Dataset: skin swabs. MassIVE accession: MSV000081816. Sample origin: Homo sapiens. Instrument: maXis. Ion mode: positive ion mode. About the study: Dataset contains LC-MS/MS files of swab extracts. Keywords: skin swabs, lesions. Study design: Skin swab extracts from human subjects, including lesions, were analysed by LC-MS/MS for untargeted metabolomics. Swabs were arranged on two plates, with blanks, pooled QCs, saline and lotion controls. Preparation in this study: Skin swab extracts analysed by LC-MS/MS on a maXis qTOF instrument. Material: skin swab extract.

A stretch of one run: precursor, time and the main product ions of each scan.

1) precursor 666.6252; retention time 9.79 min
228.1203 264
236.2358 125
252.2619 100
255.0086 92
262.9969 129
264.2669 999
282.2773 114
630.6110 107
648.6213 758
649.6303 176

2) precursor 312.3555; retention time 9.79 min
156.0307 77
168.9908 124
282.0822 230
310.3021 95
312.3598 999

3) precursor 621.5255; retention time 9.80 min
228.1179 986
309.2721 883
314.0056 986
339.2973 858
352.0292 960
354.9112 948
355.9951 999
389.2387 845
560.5206 922
582.0583 986

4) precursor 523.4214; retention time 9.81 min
152.0857 999
253.0963 741
282.1265 492
325.1011 814
334.9509 621
353.9999 822
420.8059 548
432.9597 741
477.4007 516
479.1810 483

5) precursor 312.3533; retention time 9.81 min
82.9378 787
86.0604 749
95.0843 605
179.9772 530
224.0962 530
267.0622 552
275.1327 545
288.8682 855
310.1810 522
310.3070 999

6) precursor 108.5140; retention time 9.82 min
80.9366 999

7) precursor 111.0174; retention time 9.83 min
83.9962 999
111.0198 154

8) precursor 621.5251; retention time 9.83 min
113.0777 900
228.1186 840
235.1726 920
388.9737 791
414.4355 939
425.2338 880
447.2871 850
467.3234 999
557.9679 840
619.4924 781

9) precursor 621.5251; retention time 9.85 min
142.1156 346
210.9206 369
226.0955 395
228.1196 999
238.1794 373
271.9328 302
284.2986 386
389.2410 803
418.8194 320
619.4034 422

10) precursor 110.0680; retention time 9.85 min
99.5103 999
100.5095 799
108.5199 839

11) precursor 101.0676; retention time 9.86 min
100.5082 122
101.0100 122
101.0712 999
101.1025 187

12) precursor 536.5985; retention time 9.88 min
274.8009 568
281.2917 691
284.3265 446
319.8031 461
363.7764 646
379.7838 515
408.7903 613
453.7811 530
471.7978 999
489.8067 936

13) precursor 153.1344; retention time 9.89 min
110.0964 834
113.0706 453
124.0823 576
135.0530 999
135.9224 772

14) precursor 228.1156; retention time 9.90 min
97.1000 999
117.9820 623
145.9510 967
158.9611 575
169.1013 615
169.1414 727
181.0049 567
185.9810 615
186.9810 527
200.9792 631

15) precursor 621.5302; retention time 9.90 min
140.0667 723
244.1782 696
298.8999 741
312.8939 732
351.2301 767
450.9914 776
461.0998 901
493.9560 705
601.8835 999
619.3409 982

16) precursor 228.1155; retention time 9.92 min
108.0428 227
140.0706 198
144.9594 248
145.9526 189
151.1111 204
158.9636 999
182.9685 178
185.2124 248
211.1249 577
226.2160 338

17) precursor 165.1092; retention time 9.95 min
107.0670 30
109.0842 31
123.0894 18
124.0831 24
125.0792 30
138.1260 30
147.0876 50
148.0865 160
149.0891 34
165.1132 999

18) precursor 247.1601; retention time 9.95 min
124.0864 999
124.1193 52
125.0835 53
148.0877 101
187.0861 40
189.1092 48
190.1141 49
204.1562 38
205.1125 45
228.1242 47

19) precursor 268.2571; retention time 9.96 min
97.1032 800
125.1304 678
162.0911 999
172.1657 712
175.9874 739
189.0013 686
194.9970 800
204.1333 756
226.2611 652
227.0405 582

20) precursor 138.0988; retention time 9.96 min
116.9712 53
138.1004 999

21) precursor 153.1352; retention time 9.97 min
97.9498 251
107.0547 208
111.0852 297
112.0095 256
112.0899 218
112.9533 190
116.0123 314
125.9647 180
126.9611 198
153.1376 999

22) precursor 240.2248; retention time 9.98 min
100.9706 766
110.9768 601
111.1139 669
158.9678 646
180.1156 721
181.1961 894
198.2195 992
200.2049 999
226.8609 676
231.9295 864

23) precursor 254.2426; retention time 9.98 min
195.1899 506
195.2085 513
195.9952 624
200.8663 592
212.2406 999
213.2389 992
213.9364 762
214.9186 506
232.9565 644
247.9599 690

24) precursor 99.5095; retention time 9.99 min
77.9964 275
79.9961 275
83.9949 270
87.0026 939
88.0030 583
89.0018 540
90.0065 424
96.0091 370
97.0092 559
98.0081 999

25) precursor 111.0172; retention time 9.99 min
87.0031 178
88.0037 145
90.0066 65
91.0067 95
96.0087 56
97.0088 160
99.0111 190
100.0116 203
109.0163 96
111.0204 999

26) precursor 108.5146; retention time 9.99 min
81.9349 844
82.9987 388
86.0021 88
87.0069 230
89.0071 197
96.0068 259
97.0152 318
98.0129 999
99.9458 678
100.0004 72

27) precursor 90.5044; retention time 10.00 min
78.9989 310
79.0194 172
87.0040 999
88.0037 418
89.0011 235

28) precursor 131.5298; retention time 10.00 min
84.9425 373
89.9044 378
90.8991 999
102.9491 452
110.0222 840
113.9660 924
119.0178 557
120.0257 447
121.9697 631
124.9635 845

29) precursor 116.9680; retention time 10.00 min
95.9466 429
96.9512 304
98.9592 380
108.9642 852
110.9490 244
114.0205 429
116.9709 999
